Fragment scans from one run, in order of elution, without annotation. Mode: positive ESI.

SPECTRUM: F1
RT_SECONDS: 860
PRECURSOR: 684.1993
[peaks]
(684.202 1000)
(429.089 761)
(359.021 461)
(355.070 429)
(239.095 381)
(225.042 364)
(360.029 292)
(430.085 279)
(285.005 259)
(207.029 182)
(226.045 182)
(343.009 178)
(299.056 170)
(149.041 162)
(240.094 162)
(402.017 150)
(223.061 142)
(400.984 125)

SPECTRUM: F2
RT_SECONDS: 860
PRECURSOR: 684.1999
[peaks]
(684.203 1000)
(429.091 977)
(167.053 502)
(359.035 471)
(355.068 377)
(430.096 323)
(281.054 272)
(445.114 249)
(341.017 191)
(356.064 191)
(299.067 187)
(285.009 183)
(267.007 156)
(360.035 144)
(147.022 136)
(361.034 136)
(400.985 125)
(419.006 125)

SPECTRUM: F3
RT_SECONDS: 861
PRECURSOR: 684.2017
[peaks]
(684.203 1000)
(429.091 705)
(239.094 551)
(359.029 342)
(285.006 325)
(355.072 312)
(430.079 265)
(225.043 248)
(149.045 235)
(341.013 218)
(341.043 218)
(226.045 197)
(373.093 188)
(167.050 179)
(299.067 179)
(474.999 162)
(652.078 150)
(266.995 141)

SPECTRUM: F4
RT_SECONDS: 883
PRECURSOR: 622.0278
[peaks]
(622.027 1000)
(540.002 161)
(290.925 92)
(212.914 73)
(413.967 51)
(541.023 51)
(558.023 50)
(533.761 48)
(558.998 48)
(308.932 44)
(351.959 44)
(288.933 40)
(356.897 40)
(567.100 40)
(332.784 39)
(269.934 37)
(360.978 37)
(227.928 35)

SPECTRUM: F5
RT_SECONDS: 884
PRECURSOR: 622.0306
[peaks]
(622.026 1000)
(540.010 59)
(477.980 44)
(167.999 41)
(331.958 41)
(288.936 40)
(475.998 37)
(197.039 33)
(219.025 33)
(455.996 32)
(496.007 32)
(226.980 30)
(245.932 30)
(371.966 30)
(559.027 30)
(246.926 29)
(267.938 29)
(311.931 29)

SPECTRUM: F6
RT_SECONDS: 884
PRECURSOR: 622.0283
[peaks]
(622.030 1000)
(540.004 127)
(274.934 117)
(331.954 83)
(269.939 77)
(351.962 77)
(477.988 67)
(254.927 47)
(359.836 43)
(578.438 40)
(186.962 38)
(228.000 35)
(329.959 35)
(438.017 35)
(523.753 35)
(530.432 35)
(541.806 35)
(223.932 33)

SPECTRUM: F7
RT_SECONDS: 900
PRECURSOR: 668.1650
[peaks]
(429.087 1000)
(430.086 433)
(431.085 269)
(149.044 260)
(355.065 256)
(356.068 214)
(490.050 210)
(221.086 160)
(283.023 160)
(239.093 143)
(299.061 139)
(266.998 126)
(315.107 118)
(418.975 113)
(447.105 109)
(415.027 105)
(429.021 101)
(341.012 97)

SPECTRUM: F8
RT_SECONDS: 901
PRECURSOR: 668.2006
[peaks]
(429.100 1000)
(355.078 712)
(430.097 680)
(356.082 383)
(239.099 284)
(295.121 252)
(431.082 230)
(361.023 221)
(221.096 207)
(359.023 176)
(149.043 171)
(341.027 171)
(343.024 171)
(357.071 162)
(355.050 158)
(360.042 153)
(281.058 140)
(147.066 131)

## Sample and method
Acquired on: maXis
Sample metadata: material: monactin; method: maXis; run type: standard
Title: Standards and Controls Relating to Belizean Sediment Metabolome Analysis
